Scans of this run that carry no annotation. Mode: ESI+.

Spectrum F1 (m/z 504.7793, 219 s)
70.0724; 0.12 | 86.1038; 0.50
110.0783; 0.17 | 120.0875; 0.36
136.0822; 0.19 | 137.0656; 0.28
159.0977; 0.22 | 173.1345; 0.23
201.1274; 0.21 | 205.1022; 0.15
215.1437; 0.17 | 229.1589; 0.41
236.1328; 1.00 | 237.1357; 0.20
243.1373; 0.15 | 279.1369; 0.20
485.2657; 0.25 | 502.2940; 0.44

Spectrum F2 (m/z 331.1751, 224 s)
84.0882; 0.04 | 86.1040; 0.03
107.0552; 0.02 | 110.0786; 0.04
120.0877; 0.04 | 130.0698; 0.04
132.0504; 0.02 | 136.0815; 0.02
146.0673; 0.03 | 171.1178; 0.02
201.1129; 0.02 | 228.0549; 0.02
259.0967; 0.02 | 259.1564; 1.00
260.1594; 0.11 | 261.1602; 0.03
280.0532; 0.02 | 331.1764; 0.98

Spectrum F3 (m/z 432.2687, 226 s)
72.0892; 0.20 | 86.1040; 0.70
110.0772; 0.17 | 120.0858; 0.29
129.1094; 0.19 | 130.0926; 0.28
136.0817; 1.00 | 147.1189; 0.18
159.0977; 0.52 | 170.0650; 0.18
187.1141; 0.33 | 199.1866; 0.18
215.1069; 0.21 | 260.2028; 0.21
263.1440; 0.22 | 273.1283; 0.23
274.1249; 0.20 | 279.1026; 0.43

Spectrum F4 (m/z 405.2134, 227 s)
86.1037; 0.15 | 110.0772; 0.14
120.0874; 0.27 | 130.0718; 0.11
132.0884; 0.09 | 136.0821; 0.07
147.1202; 0.07 | 156.0871; 0.07
159.0972; 0.31 | 169.1378; 0.08
170.0658; 0.08 | 179.0761; 0.16
187.0945; 0.07 | 202.0887; 0.14
225.0801; 0.23 | 333.1912; 1.00
334.1960; 0.13 | 405.2119; 0.50

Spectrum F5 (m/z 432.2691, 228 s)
84.0876; 0.21 | 86.1038; 0.91
110.0783; 0.34 | 116.0760; 0.27
120.0871; 1.00 | 130.0717; 0.20
130.0937; 0.22 | 132.0878; 0.17
136.0820; 0.61 | 143.1236; 0.25
147.1189; 0.30 | 159.0968; 0.48
199.1872; 0.16 | 263.1442; 0.18
273.1299; 0.20 | 279.1030; 0.26
391.2126; 0.35 | 429.2452; 0.24

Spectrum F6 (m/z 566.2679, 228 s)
86.1037; 0.47 | 110.0775; 0.34
120.0865; 0.33 | 130.0710; 0.65
132.1081; 0.30 | 136.0809; 0.38
159.0969; 1.00 | 162.0828; 0.24
201.1276; 0.22 | 212.1054; 0.19
215.1433; 0.23 | 233.1545; 0.47
234.1390; 0.26 | 235.1229; 0.49
331.1553; 0.30 | 484.3050; 0.21
563.2835; 0.41 | 564.2901; 0.29

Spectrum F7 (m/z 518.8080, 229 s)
84.0879; 0.22 | 86.1034; 0.80
110.0771; 0.28 | 116.0774; 0.26
118.0927; 0.35 | 120.0869; 1.00
129.1081; 0.27 | 136.0815; 0.60
147.1190; 0.34 | 156.0838; 0.22
159.0969; 0.26 | 185.1705; 0.21
201.1290; 0.24 | 211.1509; 0.30
215.1422; 0.20 | 263.1453; 0.25
386.1889; 0.75 | 387.1898; 0.20

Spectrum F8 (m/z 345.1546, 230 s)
86.1039; 0.14 | 110.0774; 0.08
119.0927; 0.04 | 120.0868; 0.08
130.0715; 0.04 | 136.0815; 0.04
146.1231; 0.05 | 171.1536; 0.04
185.1719; 0.04 | 190.1285; 0.04
253.0901; 0.03 | 273.1352; 0.90
274.1375; 0.08 | 287.1523; 0.14
299.1021; 0.04 | 309.0918; 0.03
327.1028; 0.06 | 345.1549; 1.00

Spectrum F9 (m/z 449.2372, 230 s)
86.1037; 0.18 | 110.0780; 0.08
120.0872; 0.16 | 130.0710; 0.14
132.0866; 0.05 | 143.1219; 0.04
157.1384; 0.05 | 159.0974; 0.30
170.0652; 0.14 | 171.1178; 0.05
180.1054; 0.06 | 187.0930; 0.04
216.1077; 0.09 | 229.1576; 0.04
263.1458; 0.07 | 377.2172; 1.00
378.2215; 0.18 | 449.2379; 0.99

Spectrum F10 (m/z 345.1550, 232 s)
70.0738; 0.05 | 72.0884; 0.06
84.0874; 0.04 | 86.1040; 0.08
110.0792; 0.08 | 120.0866; 0.09
131.0914; 0.03 | 133.1088; 0.04
137.0665; 0.03 | 147.1209; 0.05
159.0951; 0.03 | 273.1345; 1.00
274.1408; 0.09 | 287.1494; 0.10
299.1011; 0.05 | 309.0901; 0.05
327.0984; 0.06 | 345.1557; 0.81

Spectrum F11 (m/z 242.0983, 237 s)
94.0481; 0.07 | 107.0555; 0.08
122.0425; 0.17 | 137.0658; 1.00
138.0690; 0.11 | 160.9965; 0.20
174.0497; 0.07 | 179.0066; 0.33
197.0166; 0.44 | 198.0246; 0.07
205.0891; 0.09 | 210.0260; 0.05
211.0793; 0.08 | 215.0285; 0.30
216.0340; 0.06 | 229.0898; 0.12
238.0207; 0.07 | 242.0991; 0.06

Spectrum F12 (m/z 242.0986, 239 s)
94.0499; 0.08 | 107.0560; 0.13
110.0790; 0.09 | 119.0916; 0.05
122.0434; 0.18 | 137.0653; 1.00
138.0677; 0.08 | 150.0730; 0.07
160.9962; 0.17 | 179.0061; 0.28
197.0165; 0.39 | 198.0724; 0.06
205.0920; 0.07 | 210.0226; 0.06
211.0819; 0.09 | 215.0285; 0.30
216.0797; 0.05 | 229.0902; 0.14

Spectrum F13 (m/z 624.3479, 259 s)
343.1677; 0.11 | 344.1765; 0.10
373.1784; 0.15 | 374.1810; 0.04
394.2136; 0.07 | 438.2035; 0.04
464.2200; 0.08 | 465.2262; 0.07
466.2363; 1.00 | 467.2422; 0.67
468.2492; 0.34 | 469.2536; 0.08
523.2534; 0.03 | 589.3056; 0.03
591.3198; 0.34 | 592.3228; 0.12
593.3254; 0.03 | 622.0299; 0.09

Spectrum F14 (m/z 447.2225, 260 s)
110.0778; 0.05 | 120.0871; 0.05
137.0649; 0.19 | 147.1218; 0.04
156.0834; 0.06 | 179.0755; 0.04
250.1478; 0.22 | 251.1523; 0.04
267.1752; 0.20 | 317.1975; 0.08
351.1893; 0.04 | 369.0652; 0.06
375.2027; 1.00 | 376.2061; 0.25
387.0789; 0.08 | 389.2187; 0.04
445.2550; 0.04 | 447.2231; 0.94

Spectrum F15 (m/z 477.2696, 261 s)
229.0800; 0.02 | 247.0897; 0.04
269.1091; 0.02 | 273.1064; 0.02
333.1780; 0.02 | 347.2079; 0.02
351.1889; 0.09 | 352.1887; 0.03
369.1990; 0.06 | 370.2022; 0.02
387.2094; 0.02 | 405.2487; 0.79
406.2519; 0.19 | 407.2531; 0.03
433.1574; 0.02 | 451.1676; 0.03
452.1724; 0.02 | 477.2699; 1.00

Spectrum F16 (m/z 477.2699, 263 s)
120.0883; 0.02 | 159.1250; 0.02
229.0776; 0.02 | 247.0890; 0.04
333.1788; 0.02 | 337.2534; 0.02
347.2064; 0.02 | 351.1859; 0.08
369.2003; 0.05 | 405.2490; 0.79
406.2527; 0.17 | 407.2534; 0.02
419.2645; 0.02 | 433.1566; 0.02
451.1714; 0.02 | 452.1751; 0.02
475.2743; 0.02 | 477.2701; 1.00

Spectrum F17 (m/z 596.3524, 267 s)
126.0279; 0.02 | 285.1634; 0.02
319.2458; 0.02 | 337.2567; 0.05
338.2605; 0.02 | 343.1690; 0.48
344.1761; 1.00 | 345.1799; 0.34
346.1829; 0.04 | 462.2698; 0.11
463.2727; 0.04 | 468.2517; 0.21
469.2581; 0.19 | 470.2664; 0.18
471.2691; 0.04 | 593.3349; 0.33
594.3381; 0.18 | 596.3533; 0.03

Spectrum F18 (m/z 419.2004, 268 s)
110.0769; 0.10 | 191.0654; 0.14
209.0742; 0.16 | 231.0962; 0.07
249.1042; 0.27 | 273.1711; 0.40
274.1766; 0.06 | 284.0728; 0.07
289.1317; 0.10 | 294.1411; 0.12
295.1485; 0.08 | 307.1452; 0.19
345.1927; 1.00 | 346.1947; 0.16
347.1790; 0.39 | 348.1836; 0.07
417.2135; 0.57 | 419.2006; 0.46

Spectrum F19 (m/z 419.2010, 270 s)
107.0918; 0.08 | 120.0875; 0.12
191.0665; 0.11 | 209.0754; 0.13
231.0953; 0.10 | 249.1049; 0.27
273.1712; 0.37 | 289.1363; 0.13
294.1403; 0.09 | 295.1496; 0.14
307.1465; 0.31 | 345.1906; 1.00
346.1934; 0.14 | 347.1803; 0.46
416.3430; 0.16 | 417.2122; 0.62
417.3416; 0.12 | 419.2020; 0.58

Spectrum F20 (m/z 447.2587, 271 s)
109.1079; 0.03 | 110.0782; 0.06
120.0865; 0.03 | 124.0812; 0.07
134.0334; 0.03 | 137.0652; 0.05
140.1131; 0.06 | 151.1168; 0.03
156.0820; 0.03 | 159.1251; 0.03
253.1946; 0.06 | 351.1910; 0.03
369.1996; 0.03 | 375.2389; 0.99
376.2422; 0.20 | 377.2406; 0.03
445.2594; 0.05 | 447.2594; 1.00

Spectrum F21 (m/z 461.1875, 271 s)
86.1031; 0.12 | 120.0871; 0.22
130.0562; 0.14 | 137.0655; 0.29
148.0654; 0.15 | 228.0559; 0.13
286.1834; 0.12 | 304.1936; 0.24
323.0992; 0.13 | 337.1087; 0.09
364.1456; 0.13 | 372.1524; 0.19
373.1513; 0.19 | 384.1556; 0.12
393.1606; 0.10 | 459.2360; 0.16
459.2875; 0.12 | 461.1864; 1.00

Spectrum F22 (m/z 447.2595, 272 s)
81.0775; 0.01 | 95.0920; 0.01
110.0780; 0.03 | 124.0817; 0.05
134.0335; 0.02 | 140.1125; 0.03
156.0832; 0.02 | 159.1219; 0.01
253.1965; 0.03 | 279.2354; 0.01
317.1980; 0.02 | 351.1911; 0.02
369.1983; 0.02 | 375.2384; 1.00
376.2415; 0.23 | 377.2425; 0.03
445.2596; 0.02 | 447.2599; 0.85

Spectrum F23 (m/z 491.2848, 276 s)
86.1041; 0.03 | 120.0869; 0.04
147.1221; 0.02 | 233.1715; 0.03
247.0895; 0.02 | 261.1642; 0.02
333.1768; 0.02 | 351.1883; 0.06
352.1909; 0.02 | 369.1989; 0.07
370.2054; 0.02 | 387.2085; 0.03
419.2647; 0.82 | 420.2678; 0.19
421.2737; 0.03 | 489.2629; 0.02
489.3219; 0.04 | 491.2855; 1.00

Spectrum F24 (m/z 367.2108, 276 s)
107.0934; 0.06 | 110.0730; 0.08
116.0757; 0.06 | 124.0824; 0.05
131.0931; 0.05 | 133.1057; 0.10
137.0653; 0.07 | 159.0842; 0.06
180.1080; 0.05 | 197.1376; 0.06
205.0906; 0.05 | 229.1369; 0.06
263.0861; 0.13 | 267.1237; 0.05
332.2348; 0.05 | 365.2025; 0.13
365.2327; 0.06 | 367.2122; 1.00

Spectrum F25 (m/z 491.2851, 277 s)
86.1038; 0.02 | 116.0764; 0.01
120.0871; 0.03 | 233.1684; 0.03
247.0889; 0.01 | 287.1666; 0.01
351.1880; 0.05 | 361.2248; 0.02
367.1331; 0.03 | 368.1380; 0.01
369.1966; 0.05 | 387.2081; 0.02
419.2647; 0.80 | 420.2678; 0.18
421.2718; 0.03 | 433.2821; 0.01
489.3166; 0.02 | 491.2856; 1.00

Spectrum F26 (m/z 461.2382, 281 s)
84.0888; 0.09 | 86.1031; 0.09
120.0869; 0.13 | 130.0525; 0.12
137.0660; 0.23 | 144.1084; 0.14
145.1089; 0.08 | 148.0672; 0.13
159.1241; 0.08 | 331.2097; 0.18
335.1894; 0.08 | 353.2060; 0.09
365.6581; 0.08 | 389.2169; 0.93
390.2190; 0.23 | 403.2332; 0.10
459.2503; 0.15 | 461.2391; 1.00

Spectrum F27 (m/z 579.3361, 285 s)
142.9425; 0.01 | 148.0112; 0.02
159.0978; 0.01 | 297.1634; 0.02
355.2668; 0.01 | 443.1884; 0.01
497.2885; 0.02 | 500.2195; 0.01
507.3166; 0.30 | 508.3205; 0.09
509.3206; 0.01 | 536.2405; 0.01
556.2611; 0.03 | 557.2672; 0.01
576.3256; 0.01 | 577.3020; 0.03
577.3359; 0.04 | 579.3387; 1.00

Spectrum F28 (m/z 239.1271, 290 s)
105.0450; 0.10 | 112.9984; 0.11
114.0510; 0.09 | 115.0125; 0.19
125.0594; 0.25 | 131.0068; 0.12
133.0228; 0.21 | 133.0565; 0.08
134.0652; 0.44 | 145.0764; 0.10
149.0185; 0.09 | 151.0319; 0.20
154.0806; 1.00 | 174.0967; 0.70
189.0471; 0.08 | 191.0660; 0.30
203.1174; 0.31 | 209.0753; 0.26

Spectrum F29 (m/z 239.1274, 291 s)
105.0473; 0.10 | 112.9977; 0.20
114.0496; 0.14 | 115.0123; 0.21
125.0597; 0.14 | 133.0229; 0.28
133.0578; 0.17 | 134.0666; 0.52
145.0761; 0.19 | 149.0199; 0.12
151.0331; 0.29 | 154.0815; 1.00
173.0536; 0.12 | 174.0961; 0.75
191.0650; 0.42 | 203.1171; 0.39
207.0566; 0.11 | 209.0760; 0.23

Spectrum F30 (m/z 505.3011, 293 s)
107.0912; 0.01 | 109.1078; 0.01
147.1239; 0.01 | 201.1688; 0.01
355.2673; 0.09 | 356.2711; 0.02
369.1974; 0.01 | 371.2526; 0.01
373.2754; 0.02 | 375.2382; 0.01
411.2533; 0.01 | 433.2800; 0.61
434.2830; 0.15 | 435.2830; 0.02
485.2892; 0.01 | 503.2814; 0.02
503.3366; 0.02 | 505.3003; 1.00

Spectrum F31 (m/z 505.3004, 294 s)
133.1066; 0.01 | 137.0667; 0.01
159.1209; 0.01 | 165.0961; 0.01
173.1375; 0.01 | 187.1524; 0.01
213.1677; 0.01 | 247.1716; 0.01
355.2671; 0.07 | 373.2814; 0.02
375.2394; 0.01 | 433.2794; 0.58
434.2826; 0.17 | 435.2866; 0.02
447.2952; 0.01 | 502.3061; 0.01
503.2864; 0.02 | 505.3005; 1.00

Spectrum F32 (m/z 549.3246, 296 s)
137.0652; 0.01 | 159.1224; 0.01
355.2671; 0.02 | 381.3183; 0.02
399.3266; 0.02 | 400.3322; 0.01
419.2615; 0.01 | 430.3062; 0.01
455.3135; 0.02 | 477.1996; 0.01
477.3058; 0.34 | 478.3092; 0.09
479.3117; 0.01 | 491.3242; 0.01
546.3130; 0.02 | 547.1976; 0.01
547.3574; 0.11 | 549.3261; 1.00

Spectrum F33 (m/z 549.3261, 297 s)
109.1082; 0.01 | 137.0652; 0.01
355.2636; 0.02 | 381.3208; 0.01
399.3314; 0.01 | 419.2634; 0.01
455.3138; 0.02 | 463.2168; 0.01
477.3052; 0.34 | 478.3084; 0.09
479.3085; 0.01 | 491.3220; 0.01
493.2119; 0.01 | 546.3152; 0.03
546.3477; 0.02 | 547.3289; 0.12
547.3569; 0.14 | 549.3262; 1.00

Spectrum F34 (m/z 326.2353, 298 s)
79.0613; 0.12 | 81.0755; 0.14
86.1042; 0.81 | 91.0619; 0.12
93.0773; 0.36 | 105.0764; 0.13
107.0922; 0.22 | 109.0720; 0.11
117.0768; 0.16 | 131.0916; 0.20
132.1075; 0.58 | 133.1083; 0.53
135.1227; 0.33 | 149.1388; 0.42
151.1180; 0.16 | 159.1212; 0.26
177.1331; 0.19 | 324.2361; 1.00

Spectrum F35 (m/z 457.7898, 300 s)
133.1056; 0.03 | 145.1077; 0.03
147.1225; 0.04 | 149.1399; 0.03
159.1240; 0.04 | 161.1380; 0.03
173.1379; 0.02 | 215.1850; 0.02
351.1840; 0.03 | 355.2672; 0.08
387.2407; 0.05 | 389.2542; 1.00
390.2599; 0.09 | 411.2225; 0.03
429.2338; 0.03 | 431.2629; 0.05
445.2038; 0.03 | 447.2430; 0.07

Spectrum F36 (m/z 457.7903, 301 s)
133.1065; 0.04 | 147.1227; 0.05
159.1236; 0.09 | 161.1396; 0.04
173.1389; 0.04 | 199.1542; 0.04
213.1661; 0.04 | 355.2677; 0.14
387.2389; 0.07 | 389.2547; 1.00
390.2580; 0.11 | 411.2276; 0.04
413.2564; 0.04 | 429.2357; 0.05
431.2676; 0.07 | 445.2074; 0.04
447.2451; 0.13 | 455.2414; 0.04

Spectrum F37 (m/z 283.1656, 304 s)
81.0772; 0.11 | 95.0925; 0.12
105.0763; 0.14 | 121.1069; 0.11
145.1065; 0.14 | 159.1222; 0.28
161.1384; 0.12 | 178.1029; 0.11
187.1125; 0.13 | 196.1125; 0.13
197.1111; 0.11 | 200.1197; 0.20
206.1195; 0.51 | 215.1257; 0.62
224.1296; 1.00 | 233.1353; 0.30
269.1114; 0.13 | 271.1239; 0.12

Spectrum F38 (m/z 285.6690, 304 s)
105.0765; 0.13 | 119.0915; 0.11
145.1075; 0.15 | 147.1229; 0.12
159.1220; 0.21 | 178.1051; 0.09
187.1108; 0.13 | 191.1130; 0.09
196.1138; 0.14 | 197.1119; 0.12
200.1182; 0.15 | 206.1197; 0.45
215.1250; 0.77 | 224.1299; 1.00
233.1356; 0.34 | 269.1124; 0.10
269.1944; 0.11 | 271.1248; 0.13

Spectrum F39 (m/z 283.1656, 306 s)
95.0908; 0.13 | 105.0762; 0.17
107.0915; 0.15 | 131.0916; 0.13
133.1073; 0.18 | 145.1067; 0.20
147.1234; 0.12 | 159.1229; 0.34
187.1094; 0.13 | 193.0427; 0.13
196.1154; 0.14 | 200.1186; 0.14
206.1197; 0.55 | 215.1242; 0.76
224.1303; 1.00 | 233.1349; 0.23
269.1109; 0.15 | 271.1269; 0.14

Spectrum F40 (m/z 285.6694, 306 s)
95.0936; 0.12 | 105.0769; 0.12
119.0920; 0.14 | 131.0913; 0.10
145.1061; 0.14 | 147.1219; 0.10
159.1226; 0.12 | 187.1117; 0.10
196.1122; 0.12 | 200.1196; 0.15
203.0650; 0.11 | 206.1196; 0.41
215.1245; 0.60 | 224.1295; 1.00
233.1347; 0.37 | 251.1008; 0.10
269.1118; 0.11 | 271.1271; 0.11

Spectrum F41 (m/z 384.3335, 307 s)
72.0884; 0.11 | 81.0773; 0.04
91.0619; 0.03 | 93.0765; 0.03
95.0929; 0.06 | 107.0914; 0.04
119.0928; 0.03 | 121.1073; 0.05
133.1080; 0.05 | 135.1236; 0.04
147.1230; 0.04 | 161.1377; 0.03
330.2817; 0.05 | 348.2939; 1.00
349.2972; 0.30 | 350.2999; 0.03
365.3204; 0.45 | 366.3248; 0.18

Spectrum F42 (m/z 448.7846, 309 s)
124.0823; 0.09 | 135.1229; 0.06
140.1112; 0.06 | 145.1064; 0.05
147.1216; 0.06 | 159.1226; 0.14
161.1387; 0.07 | 337.2545; 0.05
355.2659; 0.25 | 356.2687; 0.09
373.2779; 0.07 | 411.2221; 0.06
429.2346; 0.27 | 430.2399; 0.08
445.2288; 0.07 | 446.2806; 0.12
446.7832; 0.05 | 447.2445; 1.00

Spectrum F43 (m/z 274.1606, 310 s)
91.0601; 0.15 | 95.0916; 0.19
105.0765; 0.29 | 107.0924; 0.21
131.0915; 0.16 | 133.1066; 0.21
137.0583; 0.14 | 145.1064; 0.20
159.1235; 0.36 | 161.1367; 0.25
190.0974; 0.20 | 196.1017; 0.15
197.1113; 0.17 | 206.1210; 0.30
215.1237; 0.62 | 224.1293; 1.00
233.1362; 0.24 | 271.1234; 0.19

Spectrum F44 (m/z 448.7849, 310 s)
95.0919; 0.05 | 124.0817; 0.20
133.1067; 0.07 | 140.1132; 0.13
145.1066; 0.06 | 147.1235; 0.06
159.1219; 0.14 | 161.1384; 0.08
173.1371; 0.06 | 253.1958; 0.08
355.2664; 0.30 | 356.2704; 0.08
373.2791; 0.06 | 411.2231; 0.08
429.2333; 0.25 | 430.2369; 0.09
446.2762; 0.11 | 447.2431; 1.00

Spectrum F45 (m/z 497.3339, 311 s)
103.0820; 0.19 | 117.0966; 0.11
131.0761; 1.00 | 132.0790; 0.06
145.1077; 0.07 | 147.1215; 0.09
159.1217; 0.09 | 161.1375; 0.06
337.2556; 0.10 | 355.2623; 0.06
435.2530; 0.11 | 447.2416; 0.12
448.2458; 0.08 | 464.2835; 0.06
465.2539; 0.12 | 466.2580; 0.06
466.3151; 0.06 | 495.3030; 0.08

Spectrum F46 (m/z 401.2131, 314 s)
95.0920; 0.17 | 107.0933; 0.12
133.1062; 0.16 | 135.1238; 0.09
145.0668; 0.13 | 154.0386; 0.08
159.1214; 0.09 | 222.1899; 1.00
223.1914; 0.16 | 239.1492; 0.26
262.1855; 0.21 | 280.1760; 0.63
281.1827; 0.16 | 298.1873; 0.13
308.1709; 0.39 | 335.1920; 0.08
381.3219; 0.10 | 398.3334; 0.11

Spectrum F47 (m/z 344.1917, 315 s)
81.0773; 0.06 | 85.1088; 0.05
95.0928; 0.06 | 119.0898; 0.05
133.1073; 0.05 | 135.1202; 0.06
139.0273; 0.10 | 155.1480; 0.08
169.1100; 0.06 | 187.0420; 0.10
222.1891; 0.36 | 223.1735; 0.08
239.1148; 0.06 | 239.1509; 1.00
240.1519; 0.19 | 240.1998; 0.11
284.1718; 0.07 | 344.1912; 0.07

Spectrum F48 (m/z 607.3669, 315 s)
166.0914; 0.02 | 289.1576; 0.02
301.1576; 0.01 | 355.2630; 0.01
467.2528; 0.03 | 468.2173; 0.01
480.2431; 0.01 | 485.2585; 0.08
486.2656; 0.02 | 487.2641; 0.02
535.3465; 0.21 | 536.3475; 0.06
537.3538; 0.01 | 565.2147; 0.03
583.2275; 0.02 | 604.3660; 0.01
605.3544; 0.02 | 607.3674; 1.00

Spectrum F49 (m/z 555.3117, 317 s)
85.0365; 0.10 | 105.0763; 0.06
119.0918; 0.09 | 122.0331; 0.07
130.0560; 0.24 | 130.0932; 0.03
133.1070; 0.07 | 144.1076; 0.13
160.0490; 0.04 | 164.0440; 0.06
183.0713; 0.04 | 189.1686; 0.18
243.1507; 0.06 | 333.2090; 0.15
392.2790; 0.03 | 394.2994; 0.05
553.3005; 0.06 | 555.3110; 1.00

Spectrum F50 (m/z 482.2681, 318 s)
86.1036; 0.08 | 132.0868; 0.04
158.1024; 0.14 | 160.0825; 0.05
169.1395; 0.09 | 176.1125; 0.34
177.1160; 0.06 | 188.1484; 0.19
245.1701; 0.10 | 279.1744; 0.05
289.1945; 0.34 | 290.1983; 0.09
317.1829; 0.20 | 318.1875; 0.04
335.1931; 1.00 | 336.1971; 0.15
353.2032; 0.77 | 354.2058; 0.12

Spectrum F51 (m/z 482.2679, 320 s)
86.1032; 0.04 | 120.0868; 0.03
128.0762; 0.03 | 158.1031; 0.10
162.1173; 0.04 | 169.1397; 0.05
176.1123; 0.21 | 188.1485; 0.09
241.1589; 0.11 | 245.1683; 0.06
289.1949; 0.17 | 290.1971; 0.04
317.1831; 0.22 | 335.1924; 1.00
336.1971; 0.19 | 353.2037; 0.90
354.2072; 0.13 | 355.2076; 0.03

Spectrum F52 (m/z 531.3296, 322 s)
309.2096; 0.02 | 310.1831; 0.02
355.2683; 0.02 | 389.2528; 0.04
395.2944; 0.02 | 413.3055; 0.05
445.2271; 0.02 | 447.2439; 0.04
461.2718; 0.11 | 462.2773; 0.02
463.2391; 0.09 | 465.2535; 0.09
466.2613; 0.02 | 481.2490; 0.05
483.2642; 0.06 | 528.3072; 0.02
529.3141; 0.34 | 531.3301; 1.00

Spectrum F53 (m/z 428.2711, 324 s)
85.0353; 0.11 | 105.0763; 0.06
107.0912; 0.08 | 145.1068; 0.08
147.1223; 0.11 | 159.1224; 0.11
161.1396; 0.10 | 199.1518; 0.05
213.1667; 0.08 | 245.1588; 0.09
247.1750; 0.06 | 261.1896; 0.07
287.2251; 0.07 | 337.2551; 0.06
355.2666; 1.00 | 356.2702; 0.26
373.2773; 0.17 | 411.2220; 0.12

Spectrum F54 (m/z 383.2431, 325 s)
72.0884; 0.11 | 95.0923; 0.08
131.0910; 0.07 | 135.0856; 0.12
151.0803; 0.27 | 163.0804; 0.20
275.2051; 0.19 | 292.2301; 0.10
346.2766; 0.34 | 348.2907; 0.10
350.3091; 0.82 | 351.3105; 0.16
363.3039; 0.29 | 365.3188; 0.08
367.3352; 0.38 | 368.3365; 0.08
381.3143; 0.07 | 383.2432; 1.00

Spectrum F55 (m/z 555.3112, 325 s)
85.0357; 0.20 | 119.0915; 0.05
122.0331; 0.06 | 130.0923; 0.12
131.0759; 0.03 | 133.1075; 0.04
144.1076; 0.13 | 147.1218; 0.03
164.0435; 0.06 | 183.0704; 0.05
189.1692; 0.07 | 203.1837; 0.06
231.1783; 0.03 | 274.1143; 0.06
333.2091; 0.21 | 334.2125; 0.05
426.2710; 0.04 | 555.3113; 1.00

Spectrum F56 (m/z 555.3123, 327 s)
85.0359; 0.19 | 105.0766; 0.04
119.0919; 0.05 | 122.0329; 0.05
130.0917; 0.12 | 131.0762; 0.17
133.1073; 0.06 | 144.1075; 0.12
164.0429; 0.07 | 183.0701; 0.06
189.1687; 0.07 | 203.1851; 0.05
274.1144; 0.06 | 333.2094; 0.22
334.2122; 0.06 | 378.2663; 0.06
455.3145; 0.08 | 555.3117; 1.00

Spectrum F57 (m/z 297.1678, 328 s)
115.0128; 0.10 | 123.0508; 0.62
133.0575; 0.09 | 134.0665; 0.13
145.0763; 0.15 | 151.0342; 0.20
153.0732; 0.16 | 154.0817; 0.39
160.0633; 0.10 | 173.0566; 0.10
174.0969; 0.86 | 181.0865; 0.09
191.0632; 0.11 | 203.1168; 1.00
209.0741; 0.17 | 232.1375; 0.15
249.1048; 0.13 | 261.1553; 0.10

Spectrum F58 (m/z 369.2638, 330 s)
95.0936; 0.04 | 105.0754; 0.03
107.0906; 0.04 | 131.0917; 0.04
133.1071; 0.04 | 135.1225; 0.04
143.0898; 0.03 | 145.1061; 0.04
147.1222; 0.07 | 157.1068; 0.06
159.1229; 0.05 | 161.1387; 0.04
185.1368; 0.04 | 199.1548; 0.03
332.2957; 0.08 | 355.2659; 0.15
367.2459; 0.04 | 369.2648; 1.00

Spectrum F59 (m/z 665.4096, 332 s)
131.0759; 0.01 | 180.1048; 0.01
277.2191; 0.01 | 279.2360; 0.01
337.2642; 0.01 | 355.2662; 0.01
471.2781; 0.01 | 542.2559; 0.01
569.2501; 0.01 | 593.3880; 0.10
594.3901; 0.05 | 595.3961; 0.01
662.4462; 0.01 | 663.3812; 0.01
665.4095; 1.00

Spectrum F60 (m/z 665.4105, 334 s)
81.0758; 0.01 | 109.1084; 0.01
259.2097; 0.01 | 275.2060; 0.01
277.2209; 0.01 | 279.2388; 0.01
295.2314; 0.01 | 313.2438; 0.01
357.2818; 0.01 | 367.2479; 0.01
447.2401; 0.01 | 465.2712; 0.01
471.2861; 0.01 | 593.3899; 0.10
594.3902; 0.02 | 662.4101; 0.01
663.3854; 0.02 | 665.4101; 1.00

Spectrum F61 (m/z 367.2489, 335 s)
95.0904; 0.06 | 121.1058; 0.05
133.1086; 0.06 | 135.1225; 0.07
147.1211; 0.06 | 175.1542; 0.10
203.1146; 0.05 | 219.1132; 0.05
267.1299; 0.05 | 305.1361; 0.04
332.3025; 0.10 | 334.3133; 0.21
350.3101; 0.06 | 351.3405; 0.07
355.2185; 0.05 | 365.2295; 0.10
365.2663; 0.20 | 367.2478; 1.00

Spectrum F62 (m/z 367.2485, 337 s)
72.0889; 0.14 | 81.0786; 0.08
95.0910; 0.10 | 105.0771; 0.11
107.0909; 0.08 | 119.0910; 0.09
121.1081; 0.08 | 135.1245; 0.08
159.1231; 0.11 | 332.2990; 0.09
334.3136; 0.24 | 348.2910; 0.32
349.2967; 0.10 | 351.3411; 0.10
365.2313; 0.19 | 365.2709; 0.49
365.3185; 0.23 | 367.2475; 1.00

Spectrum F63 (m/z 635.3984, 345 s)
536.2374; 0.01 | 563.3776; 0.19
564.3813; 0.06 | 565.3832; 0.01
635.3986; 1.00

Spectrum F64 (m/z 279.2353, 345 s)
81.0767; 0.24 | 93.0772; 0.31
95.0917; 0.41 | 105.0765; 0.41
107.0923; 0.33 | 109.1076; 0.34
119.0911; 0.32 | 121.1064; 0.22
130.0528; 0.27 | 147.1211; 0.25
161.1381; 0.25 | 170.0816; 0.37
177.0912; 0.39 | 197.1062; 0.29
207.0571; 0.21 | 217.0788; 0.27
225.1370; 1.00 | 271.1256; 0.38

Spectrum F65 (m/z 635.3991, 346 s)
536.2371; 0.01 | 563.3787; 0.19
564.3806; 0.06 | 565.3846; 0.01
635.3995; 1.00

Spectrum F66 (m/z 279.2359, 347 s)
81.0774; 0.33 | 93.0776; 0.24
95.0921; 0.38 | 105.0760; 0.28
107.0927; 0.31 | 109.1074; 0.25
119.0913; 0.26 | 133.1072; 0.27
135.1217; 0.24 | 144.0676; 0.21
147.1226; 0.31 | 170.0835; 0.30
177.0923; 0.39 | 184.0990; 0.21
207.0580; 0.22 | 225.1375; 1.00
257.1100; 0.22 | 271.1249; 0.26

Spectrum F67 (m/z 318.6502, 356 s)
119.0910; 0.12 | 131.0904; 0.12
133.1066; 0.11 | 145.1065; 0.25
157.1061; 0.11 | 159.1236; 0.12
192.0386; 0.13 | 204.0014; 0.19
222.0122; 0.50 | 228.0621; 0.13
238.0437; 0.26 | 240.0200; 0.17
246.0118; 0.13 | 256.0531; 0.21
264.0220; 0.52 | 282.0329; 1.00
283.0335; 0.11 | 300.0452; 0.25

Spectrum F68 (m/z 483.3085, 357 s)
107.0937; 0.06 | 121.1073; 0.03
149.1035; 0.03 | 159.1239; 0.04
162.1178; 0.04 | 209.1185; 0.06
253.1979; 0.05 | 255.2159; 0.05
333.2458; 0.05 | 335.1919; 0.11
353.2022; 0.11 | 409.3478; 0.08
410.3501; 0.04 | 435.2513; 0.06
460.2093; 0.06 | 478.2141; 0.07
481.2906; 0.10 | 483.3088; 1.00

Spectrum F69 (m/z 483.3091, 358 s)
107.0917; 0.05 | 159.1232; 0.03
203.0595; 0.03 | 209.1188; 0.04
253.1988; 0.03 | 299.1417; 0.03
317.1782; 0.03 | 333.2435; 0.05
335.1911; 0.13 | 353.2023; 0.10
409.3483; 0.06 | 427.3561; 0.03
435.2526; 0.05 | 460.2037; 0.07
467.2025; 0.03 | 478.2180; 0.06
481.2887; 0.09 | 483.3110; 1.00

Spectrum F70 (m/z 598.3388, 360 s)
126.0287; 0.09 | 146.0659; 0.46
162.0602; 0.97 | 163.0645; 0.14
190.0553; 0.62 | 191.0586; 0.10
208.0660; 1.00 | 209.0671; 0.09
227.1469; 0.09 | 245.1579; 0.07
311.1430; 0.07 | 319.2468; 0.09
337.2562; 0.31 | 338.2581; 0.09
355.2672; 0.80 | 356.2699; 0.21
462.2698; 0.56 | 463.2731; 0.16

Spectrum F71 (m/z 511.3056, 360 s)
109.1086; 0.03 | 124.0460; 0.03
149.1376; 0.02 | 151.0785; 0.05
161.1367; 0.03 | 162.0611; 0.02
187.1513; 0.02 | 275.2069; 0.03
282.0299; 0.02 | 355.2674; 0.04
391.1165; 0.05 | 427.2462; 0.03
447.2381; 0.03 | 465.2572; 0.03
493.3152; 0.02 | 508.3624; 0.02
509.3182; 0.05 | 511.3056; 1.00

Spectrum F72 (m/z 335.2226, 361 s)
107.0889; 0.06 | 119.0933; 0.10
121.1095; 0.05 | 123.0881; 0.09
151.0802; 1.00 | 152.0838; 0.07
159.1240; 0.07 | 177.0942; 0.09
191.1093; 0.10 | 192.1169; 0.05
204.0034; 0.05 | 271.2145; 0.05
333.1991; 0.06 | 335.2233; 0.29

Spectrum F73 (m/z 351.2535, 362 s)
121.0354; 0.10 | 133.1085; 0.12
145.1073; 0.12 | 147.1266; 0.08
154.0816; 0.08 | 159.1226; 0.09
204.0379; 0.09 | 220.0312; 0.16
222.0487; 0.10 | 230.0166; 0.09
238.0398; 0.19 | 240.0574; 0.19
247.0917; 0.10 | 248.0267; 0.29
266.0374; 1.00 | 267.0421; 0.14
284.0468; 0.14 | 351.2541; 0.26

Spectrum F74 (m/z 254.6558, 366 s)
93.0763; 0.63 | 95.0923; 0.45
105.0762; 0.47 | 107.0921; 0.72
109.1078; 0.61 | 119.0924; 0.39
130.0521; 0.49 | 137.0601; 0.35
147.1222; 0.42 | 150.0673; 0.31
170.0829; 0.67 | 177.0904; 0.59
184.0986; 0.42 | 197.1059; 0.37
207.0578; 0.33 | 217.0802; 0.40
225.1382; 1.00 | 253.1151; 0.34

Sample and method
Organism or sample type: Mus musculus
Mass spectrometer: impact
Sample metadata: treatment: Trypanosoma cruzi infection (CL+Luc); time: day 7 post-infection; extract: 50% methanol; latitude and longitude as deposited: 32.84 N, 117.26 W; infection phase: post; material: feces; health: Chagas disease (infected); method: LC-MS C18 positive ESI, maXis Impact
